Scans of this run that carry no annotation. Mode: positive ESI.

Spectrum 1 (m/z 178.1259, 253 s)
	119.049 : 23
	120.057 : 7
	143.995 : 6
	150.015 : 6
	153.914 : 4
	159.006 : 4
	178.123 : 100

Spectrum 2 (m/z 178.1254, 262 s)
	91.055 : 27
	92.057 : 41
	119.048 : 100
	136.930 : 30
	144.962 : 64

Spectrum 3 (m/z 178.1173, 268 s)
	91.056 : 13
	101.002 : 25
	111.934 : 17
	118.918 : 17
	119.048 : 100
	120.982 : 18
	136.932 : 23
	140.998 : 28

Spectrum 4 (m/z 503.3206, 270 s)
	161.100 : 6
	175.128 : 5
	263.202 : 6
	273.142 : 6
	274.873 : 7
	302.978 : 6
	318.959 : 7
	351.817 : 6
	402.044 : 5
	417.025 : 7
	450.083 : 5
	461.735 : 5
	462.565 : 5
	503.321 : 100

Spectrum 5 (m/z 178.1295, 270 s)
	119.049 : 100
	132.082 : 13
	140.999 : 18
	143.002 : 16
	154.942 : 33
	165.980 : 15

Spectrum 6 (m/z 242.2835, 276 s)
	89.881 : 10
	95.046 : 8
	97.061 : 10
	141.166 : 5
	160.936 : 6
	170.077 : 11
	242.286 : 100

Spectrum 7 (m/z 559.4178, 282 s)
	117.088 : 100
	175.136 : 69
	233.176 : 60
	236.961 : 30
	249.085 : 36
	263.113 : 33
	291.213 : 58
	335.018 : 28
	365.096 : 33
	413.001 : 29
	480.060 : 29
	541.395 : 85
	542.397 : 35
	557.253 : 29

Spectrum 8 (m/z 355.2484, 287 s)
	89.058 : 6
	111.117 : 6
	129.069 : 7
	131.087 : 5
	260.948 : 6
	264.236 : 4
	289.066 : 4
	299.981 : 5
	300.908 : 6
	313.055 : 4
	337.219 : 4
	339.223 : 4
	353.184 : 11
	355.245 : 100

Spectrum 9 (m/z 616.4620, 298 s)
	212.916 : 51
	227.927 : 86
	245.934 : 84
	287.947 : 48
	291.934 : 41
	307.950 : 49
	309.947 : 39
	329.947 : 37
	333.952 : 36
	391.976 : 44
	413.980 : 58
	477.993 : 100
	540.002 : 52
	616.469 : 93

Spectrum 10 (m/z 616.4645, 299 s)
	225.932 : 35
	227.921 : 39
	229.922 : 27
	243.940 : 68
	245.937 : 31
	247.934 : 37
	269.933 : 33
	331.955 : 27
	411.982 : 33
	455.982 : 30
	475.997 : 28
	540.010 : 100
	599.449 : 49
	616.469 : 64

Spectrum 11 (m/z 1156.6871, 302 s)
	212.161 : 17
	214.083 : 11
	232.090 : 13
	281.181 : 11
	338.205 : 15
	425.236 : 28
	488.268 : 13
	523.285 : 11
	538.320 : 48
	601.363 : 16
	669.417 : 16
	858.498 : 12
	945.539 : 19
	1156.682 : 100

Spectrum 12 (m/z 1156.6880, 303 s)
	187.140 : 16
	299.190 : 14
	425.234 : 22
	443.258 : 15
	458.274 : 14
	470.233 : 15
	538.318 : 21
	556.336 : 41
	601.366 : 27
	669.422 : 29
	858.456 : 15
	858.520 : 16
	945.534 : 51
	1156.688 : 100

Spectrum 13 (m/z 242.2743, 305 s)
	94.073 : 47
	111.078 : 53
	123.116 : 100
	158.996 : 81
	174.991 : 67
	181.182 : 75
	203.098 : 75
	239.102 : 69

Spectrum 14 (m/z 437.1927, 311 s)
	115.956 : 12
	126.961 : 10
	172.128 : 11
	289.116 : 6
	307.144 : 8
	321.220 : 9
	339.234 : 7
	361.175 : 6
	397.117 : 8
	407.770 : 8
	426.048 : 15
	428.160 : 7
	435.153 : 7
	437.196 : 100

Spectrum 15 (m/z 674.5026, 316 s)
	101.093 : 12
	233.019 : 14
	233.172 : 20
	355.203 : 12
	357.145 : 12
	446.168 : 12
	473.675 : 13
	495.024 : 15
	620.960 : 11
	621.010 : 13
	634.002 : 13
	657.475 : 45
	658.476 : 17
	674.510 : 100

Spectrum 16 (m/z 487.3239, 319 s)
	169.013 : 7
	191.923 : 8
	217.052 : 9
	292.972 : 5
	294.939 : 6
	297.069 : 15
	354.981 : 5
	359.977 : 11
	371.160 : 9
	383.160 : 7
	412.963 : 8
	446.517 : 14
	448.995 : 7
	487.322 : 100

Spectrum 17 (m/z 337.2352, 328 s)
	179.088 : 4
	230.867 : 3
	230.916 : 5
	300.873 : 6
	306.255 : 3
	311.981 : 5
	320.211 : 5
	335.125 : 3
	335.153 : 5
	337.232 : 100

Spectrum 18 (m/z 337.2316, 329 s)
	103.083 : 6
	118.073 : 5
	151.082 : 10
	159.846 : 4
	220.181 : 4
	256.017 : 7
	279.106 : 7
	290.321 : 9
	319.220 : 6
	319.304 : 5
	331.217 : 7
	335.156 : 5
	335.182 : 6
	337.232 : 100

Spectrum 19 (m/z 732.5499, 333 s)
	115.074 : 23
	117.089 : 33
	159.094 : 32
	175.133 : 35
	314.281 : 22
	365.123 : 32
	435.328 : 26
	601.003 : 30
	679.465 : 35
	685.035 : 32
	690.187 : 39
	697.453 : 22
	715.441 : 25
	732.554 : 100

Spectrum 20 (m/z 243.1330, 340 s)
	85.099 : 41
	149.131 : 32
	176.992 : 28
	224.211 : 32
	227.198 : 34
	243.133 : 100

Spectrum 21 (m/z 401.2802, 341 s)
	125.022 : 8
	149.987 : 7
	210.013 : 6
	212.880 : 5
	310.926 : 6
	333.182 : 4
	354.929 : 6
	357.000 : 5
	367.154 : 4
	375.951 : 4
	399.223 : 8
	399.256 : 12
	401.285 : 100

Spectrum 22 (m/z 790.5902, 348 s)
	99.078 : 27
	115.074 : 24
	173.114 : 26
	175.133 : 46
	189.014 : 23
	249.170 : 39
	387.199 : 27
	396.788 : 28
	435.079 : 27
	498.509 : 26
	581.417 : 29
	773.552 : 43
	779.579 : 34
	790.583 : 100

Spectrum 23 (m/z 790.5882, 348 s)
	99.078 : 20
	117.092 : 22
	131.069 : 27
	170.853 : 18
	175.131 : 39
	184.076 : 28
	233.177 : 20
	255.018 : 17
	528.994 : 18
	745.372 : 23
	747.090 : 21
	748.782 : 20
	773.549 : 27
	790.587 : 100

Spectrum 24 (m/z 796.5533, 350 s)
	120.082 : 3
	121.066 : 3
	167.005 : 3
	177.125 : 3
	313.194 : 3
	381.204 : 4
	505.326 : 4
	557.297 : 3
	603.419 : 4
	792.100 : 3
	792.964 : 4
	793.526 : 3
	794.475 : 4
	796.547 : 100

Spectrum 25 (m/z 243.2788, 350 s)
	85.099 : 100
	148.968 : 49
	182.985 : 25
	199.189 : 44

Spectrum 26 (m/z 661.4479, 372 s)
	103.072 : 9
	139.114 : 6
	177.031 : 10
	234.999 : 6
	243.145 : 10
	363.239 : 6
	418.916 : 6
	459.984 : 5
	495.263 : 8
	601.169 : 6
	615.333 : 7
	619.172 : 6
	658.475 : 5
	661.452 : 100

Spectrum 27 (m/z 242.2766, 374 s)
	85.103 : 60
	183.173 : 69
	189.041 : 77
	198.140 : 100
	199.074 : 94

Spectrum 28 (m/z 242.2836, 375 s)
	85.099 : 11
	156.995 : 4
	167.045 : 5
	182.145 : 3
	198.093 : 5
	242.282 : 100

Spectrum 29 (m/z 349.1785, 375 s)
	79.018 : 8
	95.007 : 6
	137.077 : 7
	151.095 : 9
	166.866 : 8
	233.069 : 5
	287.194 : 7
	292.262 : 6
	333.988 : 6
	349.176 : 100

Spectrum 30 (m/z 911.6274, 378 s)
	118.093 : 5
	242.283 : 4
	387.258 : 4
	431.286 : 4
	656.335 : 4
	788.875 : 7
	862.879 : 3
	872.135 : 3
	890.658 : 3
	907.680 : 15
	908.673 : 7
	909.445 : 3
	909.688 : 6
	911.637 : 100

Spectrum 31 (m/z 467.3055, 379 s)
	84.079 : 7
	120.998 : 13
	136.119 : 7
	186.122 : 10
	194.981 : 6
	221.141 : 6
	292.222 : 6
	362.315 : 10
	464.423 : 7
	464.796 : 6
	465.156 : 9
	467.310 : 100

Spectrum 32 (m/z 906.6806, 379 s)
	156.994 : 29
	176.131 : 20
	263.128 : 51
	359.111 : 25
	360.974 : 38
	383.264 : 20
	475.262 : 38
	511.049 : 24
	606.063 : 24
	619.345 : 37
	742.894 : 22
	785.125 : 27
	843.354 : 20
	906.676 : 100

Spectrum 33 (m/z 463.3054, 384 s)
	83.018 : 6
	96.873 : 6
	134.999 : 8
	147.007 : 7
	167.085 : 6
	209.947 : 7
	215.094 : 9
	297.251 : 12
	323.146 : 11
	329.205 : 7
	401.239 : 7
	440.867 : 14
	445.280 : 10
	463.301 : 100

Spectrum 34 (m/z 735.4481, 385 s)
	87.035 : 9
	168.078 : 10
	216.127 : 7
	236.997 : 8
	331.025 : 9
	409.235 : 8
	553.344 : 10
	628.391 : 7
	643.430 : 6
	660.576 : 7
	689.433 : 11
	729.323 : 9
	732.507 : 10
	735.454 : 100

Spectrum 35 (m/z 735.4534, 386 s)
	153.075 : 6
	156.983 : 4
	173.083 : 7
	198.079 : 6
	273.931 : 5
	299.259 : 8
	363.193 : 4
	577.145 : 5
	612.989 : 4
	689.454 : 15
	690.434 : 7
	727.449 : 6
	731.403 : 8
	735.446 : 100

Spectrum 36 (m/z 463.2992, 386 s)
	127.144 : 8
	144.002 : 10
	206.198 : 8
	335.261 : 5
	343.232 : 11
	345.236 : 11
	424.097 : 8
	432.008 : 8
	439.855 : 6
	459.172 : 6
	460.323 : 5
	463.301 : 100

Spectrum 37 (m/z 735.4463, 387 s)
	87.041 : 10
	99.079 : 10
	141.161 : 12
	236.930 : 8
	247.115 : 8
	335.173 : 7
	437.198 : 7
	463.005 : 8
	529.770 : 7
	689.434 : 15
	690.456 : 13
	721.035 : 9
	731.422 : 11
	735.448 : 100

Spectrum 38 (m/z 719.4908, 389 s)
	184.079 : 9
	202.106 : 11
	299.237 : 7
	337.226 : 9
	376.216 : 8
	406.187 : 6
	438.200 : 8
	511.238 : 5
	585.397 : 7
	607.691 : 11
	673.973 : 10
	677.447 : 6
	717.047 : 6
	719.497 : 100

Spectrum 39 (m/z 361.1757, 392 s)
	136.952 : 5
	145.029 : 5
	177.101 : 6
	209.185 : 5
	224.111 : 7
	259.862 : 5
	265.253 : 13
	277.016 : 5
	327.266 : 19
	334.868 : 9
	341.249 : 5
	359.204 : 10
	359.245 : 5
	361.178 : 100

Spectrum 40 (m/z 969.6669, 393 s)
	133.085 : 14
	175.030 : 7
	201.129 : 7
	215.163 : 9
	222.981 : 10
	401.279 : 15
	530.029 : 8
	632.411 : 6
	696.963 : 6
	697.453 : 7
	763.863 : 8
	793.512 : 7
	917.963 : 8
	969.677 : 100

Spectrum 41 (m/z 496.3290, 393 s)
	81.028 : 6
	87.042 : 11
	117.090 : 14
	133.083 : 8
	222.959 : 6
	239.143 : 6
	253.168 : 9
	322.848 : 8
	347.891 : 8
	376.172 : 7
	382.160 : 10
	438.999 : 6
	441.224 : 8
	496.330 : 100

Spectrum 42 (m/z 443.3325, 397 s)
	95.089 : 9
	99.985 : 5
	229.086 : 9
	241.031 : 10
	263.906 : 6
	280.982 : 5
	290.846 : 7
	341.220 : 6
	385.263 : 5
	411.217 : 5
	427.240 : 5
	440.244 : 5
	441.325 : 9
	443.334 : 100

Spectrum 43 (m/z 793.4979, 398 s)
	285.120 : 8
	317.218 : 13
	443.250 : 8
	508.843 : 9
	573.355 : 8
	642.405 : 8
	691.456 : 11
	705.476 : 13
	747.515 : 17
	748.391 : 9
	753.014 : 12
	789.540 : 16
	791.596 : 14
	793.498 : 100

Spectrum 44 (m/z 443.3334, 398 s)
	84.959 : 5
	159.102 : 6
	201.111 : 6
	265.167 : 6
	281.104 : 4
	310.070 : 8
	338.850 : 7
	349.258 : 6
	352.276 : 8
	443.337 : 100

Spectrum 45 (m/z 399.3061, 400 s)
	81.069 : 5
	153.086 : 7
	158.931 : 4
	239.092 : 6
	283.261 : 3
	295.706 : 5
	313.307 : 4
	348.065 : 5
	359.230 : 3
	399.310 : 100

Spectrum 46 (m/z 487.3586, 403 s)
	81.028 : 3
	115.075 : 4
	133.085 : 3
	168.039 : 3
	263.201 : 2
	289.864 : 2
	290.046 : 3
	369.277 : 3
	381.102 : 2
	389.256 : 2
	422.191 : 4
	446.281 : 2
	487.364 : 100

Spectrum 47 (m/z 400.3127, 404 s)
	109.100 : 14
	138.125 : 8
	221.189 : 13
	297.255 : 7
	357.220 : 14
	380.312 : 13
	400.316 : 100

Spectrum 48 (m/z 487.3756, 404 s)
	81.027 : 90
	265.108 : 90
	414.256 : 90
	415.352 : 67
	443.240 : 67
	453.294 : 60
	461.095 : 100
	467.377 : 63
	477.942 : 60

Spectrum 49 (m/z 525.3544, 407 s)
	89.059 : 21
	164.154 : 8
	173.039 : 9
	186.123 : 21
	198.120 : 9
	242.290 : 10
	244.164 : 9
	244.290 : 8
	327.206 : 16
	400.185 : 11
	509.222 : 11
	509.405 : 15
	510.401 : 9
	525.350 : 100

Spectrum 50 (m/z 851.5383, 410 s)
	184.071 : 9
	325.136 : 6
	355.242 : 7
	456.688 : 11
	607.427 : 10
	635.644 : 5
	657.573 : 6
	684.832 : 8
	760.534 : 5
	783.930 : 6
	804.448 : 5
	805.531 : 21
	849.514 : 6
	851.540 : 100

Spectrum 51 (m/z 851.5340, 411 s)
	118.896 : 7
	145.087 : 11
	183.923 : 5
	392.753 : 8
	465.020 : 5
	540.003 : 6
	590.911 : 7
	805.519 : 6
	805.561 : 6
	809.559 : 7
	830.070 : 7
	838.338 : 5
	847.588 : 14
	851.535 : 100

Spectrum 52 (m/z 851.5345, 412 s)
	87.042 : 8
	105.901 : 7
	214.112 : 6
	241.107 : 5
	313.260 : 6
	412.250 : 7
	660.421 : 7
	793.916 : 7
	805.527 : 11
	806.555 : 8
	839.712 : 8
	847.595 : 11
	848.624 : 7
	851.538 : 100

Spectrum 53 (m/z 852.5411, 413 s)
	132.101 : 11
	230.109 : 14
	256.169 : 13
	284.813 : 14
	302.139 : 15
	340.283 : 12
	594.255 : 10
	682.364 : 10
	701.476 : 11
	713.270 : 14
	747.504 : 20
	805.521 : 15
	806.534 : 14
	852.537 : 100

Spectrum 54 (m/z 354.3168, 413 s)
	77.003 : 25
	79.051 : 24
	93.034 : 24
	113.078 : 19
	125.132 : 21
	151.093 : 24
	163.114 : 21
	175.151 : 19
	258.929 : 34
	307.265 : 28
	313.288 : 76
	329.865 : 21
	331.303 : 100
	349.307 : 39

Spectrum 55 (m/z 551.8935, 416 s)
	175.131 : 61
	186.123 : 69
	233.185 : 67
	235.108 : 100
	271.214 : 67
	372.958 : 61
	376.093 : 56
	413.268 : 44
	535.296 : 53
	543.885 : 56

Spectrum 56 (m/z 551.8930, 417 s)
	117.088 : 43
	176.138 : 40
	186.122 : 100
	197.026 : 53
	211.104 : 64
	217.044 : 49
	273.186 : 55
	279.156 : 38
	313.197 : 49
	327.202 : 45
	413.070 : 38
	430.076 : 57
	505.974 : 60
	536.393 : 57

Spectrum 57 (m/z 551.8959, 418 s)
	117.090 : 40
	186.121 : 51
	195.133 : 64
	208.904 : 60
	269.027 : 69
	281.298 : 100
	305.205 : 69
	309.278 : 60
	382.267 : 44
	385.744 : 51
	478.128 : 78
	489.010 : 56
	511.960 : 53
	543.362 : 64

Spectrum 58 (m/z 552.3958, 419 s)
	125.057 : 71
	172.917 : 86
	200.199 : 96
	215.167 : 96
	242.282 : 82
	412.984 : 79
	429.292 : 100
	466.334 : 68
	505.354 : 68
	533.153 : 68
	543.384 : 79
	548.330 : 82

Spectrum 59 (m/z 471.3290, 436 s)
	87.046 : 14
	127.090 : 10
	171.137 : 9
	202.862 : 9
	235.177 : 6
	264.805 : 7
	440.847 : 6
	468.371 : 9
	469.308 : 7
	469.755 : 6
	471.334 : 100

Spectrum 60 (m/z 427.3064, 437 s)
	160.025 : 3
	245.138 : 3
	266.062 : 3
	286.821 : 5
	301.138 : 3
	361.826 : 3
	382.220 : 3
	402.750 : 3
	427.301 : 100

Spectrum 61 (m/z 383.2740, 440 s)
	87.043 : 28
	153.051 : 8
	163.109 : 8
	171.049 : 10
	184.886 : 5
	187.150 : 5
	322.713 : 8
	337.250 : 6
	338.340 : 14
	381.301 : 11
	383.278 : 100

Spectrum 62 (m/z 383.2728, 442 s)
	76.999 : 8
	83.022 : 8
	96.011 : 7
	184.173 : 7
	296.856 : 6
	321.143 : 5
	323.162 : 4
	365.220 : 8
	383.273 : 100

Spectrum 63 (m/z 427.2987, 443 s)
	145.060 : 5
	238.211 : 12
	257.134 : 7
	267.263 : 5
	284.804 : 5
	303.245 : 9
	315.083 : 7
	336.330 : 9
	399.834 : 6
	427.301 : 100

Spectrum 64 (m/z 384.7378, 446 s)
	116.069 : 65
	132.994 : 91
	159.090 : 100
	239.746 : 82
	321.314 : 71
	324.787 : 68
	335.863 : 85
	339.348 : 62
	382.043 : 53
	382.203 : 59

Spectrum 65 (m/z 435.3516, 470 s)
	87.045 : 6
	98.982 : 100
	164.983 : 5
	224.050 : 6
	267.142 : 9
	281.117 : 6
	302.095 : 8
	307.074 : 8
	332.740 : 14
	433.302 : 11
	433.660 : 5

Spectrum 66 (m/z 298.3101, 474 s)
	102.087 : 6
	125.100 : 12
	141.128 : 8
	177.163 : 7
	185.890 : 6
	275.761 : 11
	280.297 : 5
	281.252 : 5
	298.313 : 100

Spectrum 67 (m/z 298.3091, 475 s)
	85.101 : 8
	137.137 : 9
	141.091 : 7
	237.897 : 7
	247.228 : 5
	258.247 : 6
	266.992 : 5
	280.236 : 14
	296.255 : 5
	298.312 : 100

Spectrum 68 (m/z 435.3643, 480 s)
	98.983 : 100
	103.051 : 6
	115.076 : 5
	116.993 : 6
	129.072 : 7
	138.053 : 6
	159.005 : 5
	179.002 : 11
	180.981 : 9
	195.000 : 13
	214.980 : 5
	268.979 : 6
	388.313 : 5
	433.297 : 10

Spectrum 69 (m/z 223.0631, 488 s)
	119.050 : 24
	138.973 : 32
	156.978 : 47
	166.058 : 18
	182.959 : 22
	190.999 : 28
	192.998 : 20
	200.972 : 84
	205.191 : 28
	207.033 : 24
	209.013 : 100
	210.024 : 33
	210.998 : 19
	223.062 : 72

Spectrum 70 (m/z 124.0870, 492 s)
	123.091 : 10
	123.121 : 5
	123.896 : 6
	124.086 : 100
	124.123 : 4

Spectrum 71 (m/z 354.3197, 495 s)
	77.003 : 19
	83.086 : 8
	95.016 : 6
	107.038 : 6
	113.079 : 12
	117.072 : 7
	131.098 : 11
	147.082 : 7
	189.872 : 8
	295.279 : 8
	313.289 : 28
	331.303 : 100
	333.307 : 7
	354.316 : 49

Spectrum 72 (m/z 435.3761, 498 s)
	98.983 : 100
	164.977 : 10
	179.104 : 8
	197.002 : 7
	198.010 : 9
	198.991 : 8
	228.998 : 6
	239.228 : 7
	267.167 : 9
	342.173 : 11
	362.997 : 7
	367.161 : 7
	433.171 : 9
	433.311 : 12

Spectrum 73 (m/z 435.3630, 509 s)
	80.971 : 4
	98.983 : 100
	111.117 : 4
	116.991 : 11
	177.121 : 4
	179.001 : 5
	179.999 : 4
	181.986 : 4
	239.135 : 4
	263.104 : 4
	267.167 : 4
	311.279 : 4
	433.173 : 5
	433.301 : 10

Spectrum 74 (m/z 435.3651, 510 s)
	98.982 : 100
	116.988 : 5
	179.001 : 9
	194.997 : 6
	195.971 : 5
	239.088 : 4
	267.178 : 6
	271.201 : 5
	371.765 : 4
	376.169 : 5
	417.075 : 5
	433.215 : 6
	433.305 : 10
	435.361 : 8

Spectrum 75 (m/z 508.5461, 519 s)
	87.044 : 4
	101.060 : 3
	224.011 : 5
	233.181 : 4
	257.263 : 10
	281.247 : 4
	425.821 : 4
	450.097 : 4
	457.274 : 4
	463.288 : 5
	491.384 : 3
	505.288 : 6
	506.499 : 5
	508.548 : 100

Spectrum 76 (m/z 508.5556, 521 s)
	99.078 : 73
	164.108 : 55
	178.118 : 59
	226.218 : 65
	256.264 : 100
	284.288 : 55
	311.183 : 53
	354.403 : 73
	450.240 : 53
	461.368 : 47
	481.839 : 84
	505.313 : 51
	505.345 : 49
	506.346 : 49

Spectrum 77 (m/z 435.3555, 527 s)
	98.984 : 100
	119.085 : 5
	132.968 : 4
	149.021 : 7
	181.990 : 5
	192.977 : 4
	194.989 : 4
	210.992 : 4
	229.005 : 4
	241.057 : 4
	253.063 : 4
	267.171 : 6
	405.238 : 4
	433.297 : 12

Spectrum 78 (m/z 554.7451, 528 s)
	81.030 : 67
	99.080 : 16
	115.074 : 33
	117.090 : 100
	157.104 : 21
	175.133 : 67
	186.120 : 31
	215.143 : 36
	233.176 : 17
	273.185 : 23
	291.217 : 17
	292.230 : 14
	327.214 : 14
	503.331 : 13

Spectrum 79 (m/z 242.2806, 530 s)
	85.100 : 12
	167.143 : 2
	195.173 : 1
	199.225 : 3
	213.128 : 3
	213.205 : 2
	223.206 : 2
	242.284 : 100

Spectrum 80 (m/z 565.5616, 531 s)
	117.088 : 33
	215.143 : 10
	233.170 : 29
	244.158 : 11
	281.297 : 14
	282.277 : 76
	299.299 : 12
	302.712 : 10
	309.320 : 13
	310.308 : 100
	311.312 : 27
	408.767 : 11
	563.387 : 12
	565.563 : 66

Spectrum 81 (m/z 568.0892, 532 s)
	117.092 : 37
	145.091 : 11
	157.121 : 11
	175.132 : 33
	233.174 : 10
	281.292 : 14
	282.279 : 79
	283.280 : 25
	309.325 : 13
	310.310 : 100
	311.313 : 20
	327.342 : 20
	565.565 : 73
	566.575 : 73

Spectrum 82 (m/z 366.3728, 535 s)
	81.070 : 10
	85.099 : 8
	106.026 : 8
	108.087 : 8
	165.168 : 12
	175.120 : 8
	184.188 : 9
	212.201 : 8
	269.271 : 9
	320.811 : 10
	350.326 : 7
	364.202 : 7
	364.327 : 7
	366.367 : 100

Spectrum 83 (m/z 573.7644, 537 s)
	87.044 : 35
	99.079 : 18
	115.074 : 16
	117.089 : 100
	118.094 : 15
	166.127 : 10
	175.132 : 59
	186.125 : 20
	204.166 : 10
	233.172 : 50
	255.159 : 13
	291.213 : 13
	389.252 : 11
	447.308 : 17

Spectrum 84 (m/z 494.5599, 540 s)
	87.043 : 8
	98.984 : 8
	99.078 : 6
	119.086 : 10
	147.056 : 6
	155.106 : 6
	225.983 : 9
	249.201 : 7
	283.176 : 6
	317.198 : 7
	406.193 : 10
	426.791 : 6
	435.357 : 15
	494.566 : 100

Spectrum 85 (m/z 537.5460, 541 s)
	87.045 : 9
	103.036 : 7
	117.088 : 7
	145.166 : 7
	281.289 : 14
	282.279 : 100
	283.286 : 23
	299.305 : 19
	355.077 : 12
	371.101 : 17
	421.220 : 9
	446.481 : 7
	535.333 : 17
	537.539 : 44

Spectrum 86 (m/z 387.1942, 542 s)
	97.064 : 9
	175.126 : 7
	189.075 : 7
	219.162 : 8
	225.038 : 13
	257.097 : 9
	264.151 : 8
	297.082 : 8
	321.272 : 8
	322.324 : 10
	339.348 : 12
	385.256 : 17
	385.290 : 23
	387.197 : 100

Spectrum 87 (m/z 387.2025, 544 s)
	93.067 : 8
	161.974 : 5
	162.987 : 4
	284.154 : 6
	299.009 : 5
	321.204 : 7
	329.133 : 6
	331.125 : 5
	339.339 : 8
	341.185 : 14
	353.302 : 6
	357.704 : 5
	385.348 : 8
	387.197 : 100

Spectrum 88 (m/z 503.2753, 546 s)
	84.050 : 6
	121.030 : 11
	162.902 : 8
	193.973 : 10
	303.138 : 8
	307.008 : 7
	337.220 : 6
	345.157 : 7
	379.026 : 8
	383.271 : 7
	403.017 : 7
	471.232 : 6
	501.335 : 32
	503.282 : 100

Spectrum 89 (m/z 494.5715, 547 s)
	99.075 : 8
	133.081 : 9
	157.153 : 7
	175.131 : 12
	185.083 : 7
	187.036 : 9
	194.071 : 7
	201.196 : 8
	283.179 : 12
	319.790 : 6
	415.221 : 6
	433.303 : 7
	481.814 : 7
	494.566 : 100

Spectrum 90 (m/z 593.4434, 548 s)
	81.030 : 30
	87.041 : 13
	117.090 : 100
	175.132 : 81
	186.127 : 26
	195.153 : 11
	204.152 : 14
	233.167 : 29
	244.165 : 19
	292.924 : 11
	310.310 : 42
	311.324 : 19
	590.378 : 14
	591.361 : 11

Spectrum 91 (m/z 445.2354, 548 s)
	84.043 : 7
	117.086 : 5
	139.074 : 4
	163.102 : 5
	165.092 : 11
	175.135 : 8
	190.984 : 6
	359.026 : 5
	399.219 : 9
	400.129 : 5
	429.081 : 6
	443.291 : 16
	443.334 : 21
	445.239 : 100

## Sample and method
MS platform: maXis
Study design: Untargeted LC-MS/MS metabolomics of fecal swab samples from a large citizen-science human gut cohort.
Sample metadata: run type: blank
Data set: AmericanGut3K dataset
Repository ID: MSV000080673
